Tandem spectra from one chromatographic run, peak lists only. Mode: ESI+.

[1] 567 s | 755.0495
(117.0924, 100)
(175.1349, 91)
(186.1264, 57)
(233.1766, 48)
(389.2545, 80)
(447.2978, 100)
(505.3398, 62)
(563.3796, 67)
(621.4213, 51)
(679.4658, 50)

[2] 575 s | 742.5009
(87.0461, 3)
(117.0927, 3)
(175.1350, 3)
(447.3042, 3)
(621.4154, 3)
(679.4655, 3)
(719.9979, 3)
(739.5753, 7)
(740.5698, 6)
(742.5033, 100)

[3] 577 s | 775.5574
(117.0918, 91)
(157.1221, 41)
(175.1343, 100)
(233.1772, 39)
(389.2529, 76)
(447.2963, 68)
(505.3392, 64)
(563.3809, 61)
(621.4241, 56)
(679.4630, 45)

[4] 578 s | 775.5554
(115.0768, 44)
(117.0921, 100)
(175.1340, 88)
(233.1755, 54)
(389.2541, 99)
(447.2947, 88)
(505.3383, 93)
(563.3816, 73)
(621.4225, 63)
(679.4634, 61)

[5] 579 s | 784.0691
(117.0925, 95)
(175.1346, 84)
(186.1256, 76)
(389.2532, 75)
(447.2963, 100)
(505.3390, 99)
(563.3808, 83)
(621.4245, 77)
(679.4644, 65)
(737.5085, 50)

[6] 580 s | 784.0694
(117.0921, 86)
(175.1346, 82)
(233.1765, 52)
(389.2540, 88)
(447.2950, 100)
(505.3384, 80)
(563.3803, 85)
(621.4240, 76)
(679.4655, 57)
(737.5062, 55)

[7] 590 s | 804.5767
(117.0930, 100)
(157.1239, 40)
(175.1344, 79)
(233.1769, 53)
(389.2549, 62)
(447.2959, 89)
(505.3390, 70)
(563.3807, 66)
(621.4222, 59)
(679.4644, 45)

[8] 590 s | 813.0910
(117.0920, 100)
(175.1338, 89)
(186.1259, 61)
(389.2537, 77)
(447.2956, 93)
(505.3387, 86)
(563.3802, 78)
(621.4221, 86)
(679.4666, 69)
(737.5059, 59)

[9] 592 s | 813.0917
(117.0921, 100)
(157.1059, 52)
(175.1334, 74)
(186.1251, 56)
(389.2546, 68)
(447.2958, 89)
(505.3363, 82)
(563.3792, 94)
(621.4222, 80)
(679.4670, 66)

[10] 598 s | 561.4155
(165.0942, 1)
(260.2384, 1)
(275.1266, 3)
(277.1518, 1)
(282.2804, 1)
(310.3142, 2)
(559.4020, 3)
(561.4147, 100)

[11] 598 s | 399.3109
(97.0288, 7)
(176.9715, 6)
(178.9859, 5)
(202.0353, 4)
(256.2661, 5)
(264.2694, 22)
(265.2757, 4)
(396.4615, 7)
(397.4621, 5)
(399.3107, 100)

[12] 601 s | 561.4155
(249.1117, 1)
(262.2508, 1)
(275.1251, 2)
(282.2835, 1)
(299.3092, 1)
(310.3116, 1)
(371.2493, 1)
(447.2944, 1)
(559.4065, 3)
(561.4162, 100)

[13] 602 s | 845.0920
(117.0916, 5)
(389.2534, 5)
(447.2968, 7)
(505.3350, 7)
(563.3796, 7)
(621.4263, 5)
(679.4647, 4)
(737.5068, 6)
(843.5791, 10)
(845.0893, 100)

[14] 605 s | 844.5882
(117.0917, 5)
(389.2520, 5)
(447.2937, 6)
(505.3387, 6)
(563.3809, 7)
(621.4177, 6)
(679.4634, 5)
(737.5082, 5)
(795.5480, 5)
(844.5881, 100)

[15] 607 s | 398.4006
(81.0709, 54)
(83.0866, 97)
(95.0882, 54)
(105.0703, 58)
(123.1176, 47)
(131.0871, 47)
(135.1194, 100)
(147.1212, 63)
(160.1226, 66)
(398.3952, 69)

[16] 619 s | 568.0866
(87.0451, 11)
(99.0823, 9)
(108.0876, 6)
(115.0756, 6)
(117.0926, 23)
(157.1227, 9)
(175.1335, 11)
(310.3121, 5)
(411.3624, 100)
(412.3651, 18)

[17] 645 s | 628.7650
(117.0915, 8)
(174.0735, 20)
(203.0939, 15)
(232.1145, 11)
(249.0647, 8)
(261.1360, 10)
(389.2526, 11)
(447.2947, 11)
(563.3792, 9)
(628.7645, 100)

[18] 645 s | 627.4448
(155.0804, 11)
(174.0729, 29)
(203.0948, 24)
(204.0914, 14)
(232.1148, 20)
(249.0635, 14)
(261.1354, 17)
(389.2535, 11)
(624.0369, 100)
(625.0359, 18)

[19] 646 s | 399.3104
(97.1025, 13)
(147.1147, 4)
(396.4201, 13)
(397.3132, 5)
(397.4303, 8)
(399.3097, 100)

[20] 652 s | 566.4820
(202.0387, 6)
(212.0590, 5)
(214.0373, 6)
(240.0931, 4)
(252.2718, 5)
(264.2705, 100)
(265.2732, 20)
(282.2812, 15)
(546.4189, 3)
(566.4814, 5)

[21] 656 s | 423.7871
(152.9967, 53)
(159.1168, 8)
(162.9803, 59)
(172.1721, 16)
(180.9903, 100)
(199.0004, 13)
(200.2010, 26)
(384.3641, 19)
(421.2103, 8)

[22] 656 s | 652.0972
(174.0730, 26)
(203.0945, 17)
(232.1152, 16)
(337.1066, 47)
(365.1479, 17)
(563.3787, 20)
(648.4469, 84)
(648.7824, 100)
(649.1150, 68)
(649.4552, 23)

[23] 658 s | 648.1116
(174.0723, 11)
(203.0938, 9)
(232.1147, 9)
(249.0653, 10)
(337.1054, 10)
(389.2503, 8)
(447.2951, 12)
(505.3361, 9)
(621.4208, 11)
(648.1119, 100)

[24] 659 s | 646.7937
(117.0917, 58)
(155.0799, 60)
(174.0709, 62)
(203.0943, 100)
(232.1147, 94)
(261.1379, 63)
(409.2688, 58)
(447.2941, 88)
(505.3389, 75)
(621.4180, 62)

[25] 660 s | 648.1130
(155.0797, 21)
(174.0729, 38)
(203.0941, 27)
(232.1151, 19)
(249.0623, 14)
(261.1363, 18)
(337.1064, 15)
(447.2961, 12)
(563.3757, 13)
(648.1093, 100)

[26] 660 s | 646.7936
(117.0916, 31)
(155.0807, 48)
(174.0731, 100)
(203.0932, 91)
(232.1149, 86)
(233.1139, 36)
(249.0651, 44)
(261.1353, 61)
(290.1572, 33)
(337.1045, 58)

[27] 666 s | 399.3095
(115.9630, 5)
(116.9711, 9)
(117.9617, 7)
(133.9753, 4)
(149.9868, 6)
(396.4208, 25)
(397.4258, 10)
(399.3105, 100)

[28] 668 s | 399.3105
(115.9644, 8)
(147.1176, 3)
(159.9720, 5)
(396.4272, 13)
(397.3073, 3)
(397.4210, 8)
(399.3093, 100)

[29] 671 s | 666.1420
(117.0926, 76)
(232.1153, 58)
(380.2498, 63)
(389.2525, 73)
(409.2675, 85)
(438.2892, 70)
(447.2944, 85)
(467.3105, 75)
(505.3338, 100)
(621.4232, 100)

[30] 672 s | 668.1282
(175.1337, 9)
(389.2552, 10)
(438.2888, 8)
(447.2927, 13)
(467.3123, 10)
(496.3285, 8)
(505.3330, 13)
(563.3810, 8)
(621.4183, 10)
(668.1274, 100)

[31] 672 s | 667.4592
(117.0918, 6)
(203.0943, 7)
(232.1147, 11)
(389.2522, 9)
(438.2884, 7)
(447.2945, 10)
(505.3379, 7)
(563.3763, 9)
(621.4229, 8)
(667.4585, 100)

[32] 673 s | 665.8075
(174.0716, 82)
(203.0928, 67)
(389.2516, 79)
(409.2701, 91)
(438.2930, 64)
(447.2937, 80)
(467.3111, 72)
(505.3380, 84)
(563.3770, 100)
(621.4279, 67)

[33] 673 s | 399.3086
(115.9657, 16)
(116.9712, 4)
(118.9695, 3)
(133.9762, 4)
(149.9850, 3)
(396.4157, 5)
(399.3096, 100)

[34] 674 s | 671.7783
(174.0730, 32)
(203.0934, 28)
(209.0336, 31)
(232.1180, 33)
(249.0626, 33)
(563.3763, 31)
(621.4186, 39)
(668.1295, 63)
(668.4595, 100)
(668.7991, 29)

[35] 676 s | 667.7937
(117.0913, 8)
(155.0795, 7)
(174.0728, 8)
(203.0936, 8)
(232.1143, 7)
(249.0626, 7)
(389.2511, 7)
(447.2967, 10)
(563.3785, 9)
(667.7939, 100)

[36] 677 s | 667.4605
(203.0941, 12)
(232.1161, 8)
(261.1353, 7)
(389.2513, 9)
(447.2932, 10)
(467.3101, 7)
(505.3379, 9)
(563.3792, 8)
(621.4217, 8)
(667.4604, 100)

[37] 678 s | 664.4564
(117.0918, 100)
(232.1156, 52)
(389.2531, 93)
(409.2714, 84)
(438.2908, 70)
(447.2898, 90)
(467.3128, 71)
(505.3362, 100)
(563.3788, 67)
(621.4214, 85)

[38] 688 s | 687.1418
(174.0706, 6)
(409.7676, 6)
(438.2914, 11)
(447.2910, 12)
(467.3134, 7)
(496.3303, 7)
(505.3335, 8)
(563.3809, 9)
(621.4203, 8)
(687.1412, 100)

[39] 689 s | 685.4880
(117.0921, 57)
(389.2516, 50)
(409.2700, 56)
(438.2918, 53)
(447.2925, 100)
(496.3290, 55)
(505.3358, 53)
(563.3775, 67)
(621.4184, 60)
(679.4690, 71)

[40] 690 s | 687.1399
(389.2535, 7)
(409.2678, 6)
(438.2914, 5)
(447.2932, 9)
(467.3102, 5)
(505.3392, 5)
(563.3773, 5)
(621.4183, 7)
(679.4641, 7)
(687.1422, 100)

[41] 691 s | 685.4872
(117.0910, 56)
(389.2507, 67)
(409.2676, 78)
(438.2932, 63)
(447.2952, 100)
(467.3131, 100)
(496.3308, 96)
(505.3371, 72)
(621.4255, 82)
(679.4623, 87)

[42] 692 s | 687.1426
(117.0917, 5)
(380.2479, 6)
(389.2515, 6)
(409.2672, 6)
(447.2962, 7)
(467.3119, 6)
(505.3365, 8)
(563.3760, 6)
(679.4662, 8)
(687.1409, 100)

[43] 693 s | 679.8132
(117.0912, 42)
(337.1060, 39)
(365.1375, 100)
(380.2501, 31)
(389.2512, 34)
(409.2696, 31)
(438.2876, 48)
(447.2929, 45)
(496.3336, 30)
(505.3364, 35)

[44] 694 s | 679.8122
(175.1338, 52)
(337.1034, 42)
(365.1365, 100)
(389.2536, 35)
(409.2696, 46)
(438.2925, 39)
(447.2932, 55)
(467.3099, 46)
(505.3386, 37)
(621.4231, 35)

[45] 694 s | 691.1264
(174.0719, 8)
(209.0335, 7)
(249.0623, 8)
(423.1934, 7)
(563.3795, 6)
(687.1437, 12)
(687.4749, 100)
(687.8104, 83)
(688.1440, 49)
(688.4804, 9)

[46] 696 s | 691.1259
(174.0726, 15)
(249.0628, 10)
(307.1097, 10)
(365.1498, 12)
(621.4217, 11)
(687.1439, 13)
(687.4750, 100)
(687.8119, 77)
(688.1440, 38)
(688.4821, 16)

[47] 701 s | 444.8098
(97.0303, 47)
(179.0668, 36)
(244.0821, 35)
(259.0370, 62)
(315.1006, 100)
(333.1091, 42)
(343.1651, 35)
(389.1698, 81)
(390.1775, 34)
(443.2847, 75)

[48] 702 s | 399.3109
(115.9651, 10)
(116.9711, 6)
(117.9616, 6)
(118.9696, 4)
(131.9765, 4)
(147.1150, 4)
(395.9726, 4)
(399.3096, 100)

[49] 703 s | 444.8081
(115.9634, 35)
(117.9620, 39)
(179.0686, 62)
(259.0367, 70)
(277.0440, 45)
(315.0977, 56)
(333.1123, 79)
(389.1699, 100)
(390.1841, 47)
(443.2451, 48)

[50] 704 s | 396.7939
(115.9662, 68)
(133.1006, 37)
(135.1155, 59)
(147.1206, 94)
(149.1326, 37)
(161.1320, 100)
(175.1471, 50)

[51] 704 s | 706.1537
(186.1249, 5)
(365.1361, 39)
(380.2473, 7)
(400.2609, 5)
(409.2698, 8)
(438.2886, 6)
(447.2950, 6)
(496.3328, 6)
(621.4238, 7)
(706.1521, 100)

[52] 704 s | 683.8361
(117.0918, 63)
(380.2477, 63)
(389.2503, 100)
(409.2673, 79)
(438.2940, 80)
(447.2958, 85)
(467.3107, 63)
(496.3311, 63)
(621.4243, 65)
(679.4640, 61)

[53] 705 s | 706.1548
(186.1264, 5)
(313.2041, 5)
(365.1383, 39)
(409.2709, 5)
(438.2914, 9)
(447.2940, 7)
(467.3108, 9)
(563.3777, 7)
(621.4205, 9)
(706.1523, 100)

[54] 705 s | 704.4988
(365.1369, 100)
(409.2652, 36)
(438.2877, 31)
(447.2920, 29)
(467.3139, 27)
(467.8118, 29)
(496.3351, 30)
(505.3358, 26)
(525.3568, 37)
(621.4143, 25)

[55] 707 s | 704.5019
(365.1395, 100)
(380.2484, 30)
(389.2540, 34)
(409.2677, 43)
(438.2921, 41)
(447.2990, 46)
(525.3501, 37)
(563.3803, 34)
(621.4156, 33)
(679.4653, 33)

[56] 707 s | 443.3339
(115.9629, 8)
(117.9596, 4)
(179.0675, 12)
(259.0362, 9)
(315.0972, 11)
(333.1065, 9)
(389.1725, 14)
(443.3347, 100)

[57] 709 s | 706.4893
(365.1367, 12)
(389.2501, 4)
(409.2674, 5)
(438.2923, 6)
(438.7947, 4)
(447.2917, 4)
(467.3083, 6)
(621.4225, 4)
(679.4639, 5)
(706.4893, 100)

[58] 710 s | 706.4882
(365.1379, 8)
(389.2505, 5)
(438.2902, 5)
(447.2928, 5)
(467.3103, 5)
(496.3319, 4)
(563.3817, 4)
(621.4213, 4)
(679.4615, 5)
(706.4877, 100)

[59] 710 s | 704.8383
(365.1389, 100)
(380.2495, 58)
(389.2513, 58)
(409.2697, 50)
(438.2916, 65)
(447.2953, 51)
(467.3116, 56)
(496.3311, 49)
(505.3358, 47)
(679.4620, 51)

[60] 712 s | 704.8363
(365.1360, 95)
(380.2486, 94)
(409.2678, 91)
(438.2904, 98)
(447.2936, 100)
(467.3126, 84)
(467.8134, 68)
(496.3346, 75)
(505.3369, 74)
(679.4592, 89)

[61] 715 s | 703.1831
(389.2526, 67)
(409.2684, 100)
(438.2917, 90)
(447.2941, 86)
(467.3095, 100)
(496.3332, 63)
(505.3361, 82)
(525.3527, 63)
(621.4196, 72)
(679.4611, 71)

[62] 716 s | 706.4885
(365.1368, 4)
(389.2513, 4)
(409.2671, 3)
(438.2902, 4)
(447.2950, 4)
(467.3117, 5)
(496.3333, 3)
(621.4201, 3)
(679.4606, 3)
(706.4877, 100)

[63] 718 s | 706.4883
(365.1380, 3)
(409.2695, 3)
(438.2890, 4)
(447.2954, 5)
(467.3094, 4)
(496.3299, 3)
(525.3522, 3)
(563.3779, 3)
(621.4183, 3)
(706.4867, 100)

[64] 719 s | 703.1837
(380.2471, 74)
(389.2529, 71)
(409.2674, 87)
(438.2891, 96)
(447.2938, 96)
(496.3332, 98)
(505.3375, 100)
(563.3755, 71)
(621.4188, 68)
(679.4623, 69)

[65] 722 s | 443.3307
(259.0327, 9)
(315.1004, 12)
(333.1058, 9)
(334.1136, 5)
(343.1686, 6)
(389.1693, 13)
(443.3342, 100)

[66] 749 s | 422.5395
(58.9635, 12)
(98.9745, 12)
(105.0336, 11)
(112.9913, 14)
(131.0021, 78)
(149.0128, 100)
(152.9952, 18)
(167.0228, 46)
(351.9559, 13)
(413.9722, 19)

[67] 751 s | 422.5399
(116.9848, 12)
(131.0020, 87)
(149.0121, 100)
(149.0606, 14)
(167.0233, 50)
(180.9906, 18)
(351.9573, 11)
(377.0173, 13)
(393.9733, 12)
(415.9665, 12)

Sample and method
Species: Homo sapiens
Acquired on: maXis
Preparation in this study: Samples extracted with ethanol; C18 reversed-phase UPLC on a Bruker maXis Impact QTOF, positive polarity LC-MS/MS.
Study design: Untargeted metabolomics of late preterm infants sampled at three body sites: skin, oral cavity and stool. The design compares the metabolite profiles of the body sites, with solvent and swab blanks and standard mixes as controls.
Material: feces
Clinical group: healthy late preterm infant
Method: C18 RP-UPLC maXis Impact positive mode
